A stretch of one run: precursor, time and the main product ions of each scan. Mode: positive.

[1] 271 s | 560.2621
169.994, 2
558.263, 2
560.264, 100

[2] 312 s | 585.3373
102.095, 7
115.038, 5
123.118, 34
159.075, 5
202.109, 39
203.113, 8
216.123, 40
324.217, 39
325.214, 6
331.187, 11
371.218, 100
372.219, 19
397.235, 7
585.339, 56

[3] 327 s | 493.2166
181.059, 10
391.149, 100
392.155, 21
393.153, 4
493.218, 16

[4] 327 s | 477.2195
180.051, 8
181.059, 13
197.057, 16
240.074, 9
272.062, 5
377.132, 57
378.136, 17
392.159, 100
393.160, 24
394.161, 4
421.158, 20
477.220, 18

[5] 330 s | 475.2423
181.059, 10
197.054, 2
377.132, 2
386.198, 2
421.149, 1
475.242, 100

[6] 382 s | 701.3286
391.136, 6
587.183, 9
616.269, 5
644.010, 27
645.260, 11
655.306, 5
655.331, 7
657.328, 4
699.304, 5
701.327, 100

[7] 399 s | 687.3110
391.146, 6
407.146, 9
450.164, 6
457.226, 5
573.195, 4
587.229, 6
602.248, 42
603.247, 14
604.258, 4
631.249, 58
632.247, 11
633.251, 7
685.328, 100
687.319, 19

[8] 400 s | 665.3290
141.066, 28
159.078, 100
165.090, 13
177.095, 10
221.117, 59
297.103, 10
351.156, 90
352.163, 22
353.169, 17
369.167, 22
381.167, 11
435.246, 34
436.254, 12
622.031, 12

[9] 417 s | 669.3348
219.100, 3
375.157, 3
457.233, 5
622.029, 10
669.335, 100

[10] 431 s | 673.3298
159.078, 30
163.040, 35
219.103, 100
220.106, 17
221.119, 25
222.123, 9
323.121, 6
341.142, 6
435.249, 13
436.255, 6
453.263, 5

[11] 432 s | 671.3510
141.066, 5
159.078, 26
163.041, 31
165.055, 9
219.103, 100
220.106, 17
221.118, 26
222.121, 4
323.124, 4
435.248, 13
436.251, 6

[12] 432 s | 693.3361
612.257, 2
639.253, 4
693.334, 100

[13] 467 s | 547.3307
319.109, 34
320.114, 4
375.173, 100
376.176, 29
431.238, 24
432.240, 13
487.298, 12
509.278, 81
510.282, 13

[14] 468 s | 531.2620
319.113, 5
375.172, 12
431.237, 3
432.240, 2
487.295, 2
531.264, 100

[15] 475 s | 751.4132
668.328, 17
670.305, 4
677.341, 11
678.346, 11
679.354, 5
695.345, 4
697.328, 15
705.407, 9
723.423, 5
751.410, 100

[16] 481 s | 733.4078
733.404, 100

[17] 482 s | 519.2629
307.116, 12
363.174, 6
364.174, 8
519.261, 100

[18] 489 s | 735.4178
650.320, 3
652.331, 4
681.336, 4
682.349, 3
733.405, 3
735.420, 100

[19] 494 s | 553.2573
128.953, 3
419.186, 3
550.630, 18
551.631, 11
553.257, 100

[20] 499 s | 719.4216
719.425, 100

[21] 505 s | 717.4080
715.398, 3
717.408, 100

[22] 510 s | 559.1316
559.131, 100
559.420, 3

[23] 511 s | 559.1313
287.004, 3
559.131, 100

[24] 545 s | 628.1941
207.033, 13
223.064, 34
224.063, 10
225.044, 16
267.001, 18
269.000, 10
281.052, 25
285.011, 28
299.067, 21
355.072, 100
356.072, 28
357.067, 23
359.028, 15
371.104, 18

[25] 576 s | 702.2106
223.064, 38
224.070, 11
225.041, 16
281.050, 20
285.012, 22
286.011, 14
299.064, 37
341.023, 25
355.071, 100
356.074, 27
357.069, 14
359.026, 36
371.103, 28
429.092, 29

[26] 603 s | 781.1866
149.046, 2
224.068, 2
285.008, 2
300.060, 3
341.016, 3
342.022, 2
355.071, 3
356.074, 4
357.070, 8
358.068, 2
361.025, 2
371.098, 2
431.089, 2
781.185, 100

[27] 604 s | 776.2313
223.063, 27
266.997, 13
281.053, 16
285.011, 26
299.062, 33
341.020, 13
355.071, 100
356.071, 31
357.069, 24
359.031, 22
371.101, 37
372.104, 12
429.089, 17
445.121, 12

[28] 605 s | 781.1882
281.052, 3
284.819, 3
299.062, 5
301.056, 3
341.017, 2
342.013, 3
355.075, 6
356.073, 3
357.065, 4
359.029, 4
361.023, 5
371.103, 2
373.094, 3
781.186, 100

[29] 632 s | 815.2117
147.067, 14
149.045, 20
221.086, 30
239.097, 27
281.051, 26
285.011, 23
299.065, 41
300.064, 13
341.020, 17
355.072, 100
356.073, 39
357.068, 16
359.027, 17
415.041, 13

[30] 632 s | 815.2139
73.048, 17
147.066, 17
149.046, 27
221.085, 32
225.045, 15
239.096, 30
281.051, 36
285.013, 22
299.063, 62
341.017, 19
355.070, 100
356.071, 26
357.068, 24
359.030, 30

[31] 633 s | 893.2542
223.065, 24
281.051, 15
285.012, 12
299.064, 26
300.064, 11
341.019, 25
355.071, 100
356.072, 48
357.070, 22
359.030, 37
371.102, 32
415.037, 15
429.090, 30
445.120, 11

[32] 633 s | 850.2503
223.065, 15
281.051, 13
285.009, 11
299.063, 28
341.019, 12
355.071, 100
356.073, 32
357.070, 18
359.028, 26
361.028, 9
371.102, 38
372.105, 9
429.090, 26
430.090, 12

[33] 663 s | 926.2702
223.067, 22
285.013, 12
299.063, 27
355.071, 100
356.073, 36
357.068, 19
359.029, 34
360.032, 12
371.104, 44
372.103, 27
429.090, 41
430.091, 15
431.090, 12
445.120, 14

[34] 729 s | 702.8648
90.978, 6
158.965, 22
226.953, 100
227.954, 4
294.940, 7
362.927, 15
430.912, 6

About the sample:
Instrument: maXis
Run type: blank
Method: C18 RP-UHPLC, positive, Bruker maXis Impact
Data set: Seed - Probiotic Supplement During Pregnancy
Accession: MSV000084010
